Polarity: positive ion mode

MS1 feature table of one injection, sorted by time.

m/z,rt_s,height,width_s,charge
672.648,1065,7.4e1,4,-
870.763,1065,5.0e1,4,-
558.504,1065,6.4e1,7,-
583.592,1066,6.1e1,4,-
631.584,1066,5.6e1,4,-
509.464,1066,4.3e1,4,-
534.499,1066,9.1e1,3,-
601.530,1066,4.9e1,4,-
698.653,1067,5.0e1,5,-
103.511,1070,6.6e1,3,-
480.718,1071,5.1e1,2,-
114.969,1071,4.4e1,4,-
363.793,1071,8.9e1,4,-
276.897,1071,4.8e1,5,-
481.729,1071,3.0e1,3,-
137.976,1072,2.7e1,4,-
110.522,1072,8.7e1,11,-
126.969,1073,4.4e1,5,-
111.976,1073,6.2e1,7,-
130.017,1073,1.6e1,3,-
148.982,1074,1.6e1,4,-
200.994,1074,4.4e1,3,-
295.875,1075,6.3e1,3,-
453.777,1075,5.4e1,3,-
480.718,1075,4.6e1,3,-
109.024,1075,4.2e1,3,-
139.022,1075,1.7e1,4,-
126.977,1076,2.9e1,4,-
115.968,1076,1.9e1,4,-
131.968,1076,3.0e1,7,-
483.755,1076,1.9e1,5,-
165.449,1077,7.6e1,2,-
111.527,1077,1.9e1,6,-
186.456,1078,4.2e1,5,-
654.631,1078,3.0e1,6,-
173.951,1078,6.2e1,4,-
236.948,1079,8.2e1,4,-
149.956,1079,6.5e1,4,-
800.563,1079,1.9e1,3,-
396.816,1079,1.2e1,6,-
322.345,1079,3.3e1,6,-
133.974,1079,3.1e1,5,-
148.473,1079,2.1e1,6,-
455.763,1080,5.6e1,6,-
165.451,1080,8.3e1,15,-
111.972,1081,6.2e1,6,-
100.511,1081,2.8e1,7,-
115.962,1081,2.3e1,7,-
703.607,1081,1.4e1,5,-
335.905,1081,1.0e1,3,-
300.881,1081,2.7e1,4,-
180.979,1081,1.9e1,4,-
143.960,1082,4.6e1,7,-
173.955,1082,4.5e1,6,-
109.024,1082,3.2e1,4,-
287.894,1082,8.0e1,6,-
156.968,1082,4.5e1,5,-
144.985,1082,3.8e1,5,-
131.929,1083,1.5e1,5,-
210.930,1084,7.5e1,5,-
184.981,1084,5.6e1,6,-
434.792,1084,1.1e1,6,-
124.961,1085,1.0e1,3,-
562.653,1086,1.4e1,4,-
147.968,1087,6.8e1,5,-
420.779,1087,1.7e1,5,-
110.524,1088,2.6e1,4,-
114.983,1088,2.2e1,5,-
395.791,1088,9.1e0,3,-
100.512,1088,3.0e1,7,-
149.952,1089,4.4e1,6,-
144.996,1089,2.0e1,5,-
345.838,1089,1.9e1,5,-
300.891,1089,1.7e1,5,-
416.746,1089,9.1e0,5,-
210.916,1089,3.9e1,6,-
111.520,1089,1.1e1,4,-
339.843,1090,1.4e1,5,-
301.847,1090,9.4e0,3,-
396.799,1090,7.8e0,4,-
114.968,1090,3.9e1,2,-
115.963,1090,1.6e1,3,-
483.737,1090,1.0e1,5,-
449.787,1090,7.8e0,4,-
303.874,1091,2.6e1,6,-
200.997,1091,1.8e1,4,-
351.849,1091,1.4e1,5,-
471.764,1091,6.4e0,4,-
186.462,1092,9.1e0,5,-
415.741,1093,1.3e1,4,-
156.972,1093,3.1e1,3,-
391.845,1093,6.1e0,5,-
617.685,1093,4.1e0,5,-
112.013,1094,3.0e1,3,-
534.735,1094,8.1e0,5,-
258.888,1095,7.7e1,7,-
115.966,1095,1.7e1,5,-
347.881,1095,6.1e0,3,-
342.835,1096,1.0e1,5,-
183.978,1096,1.8e1,4,-
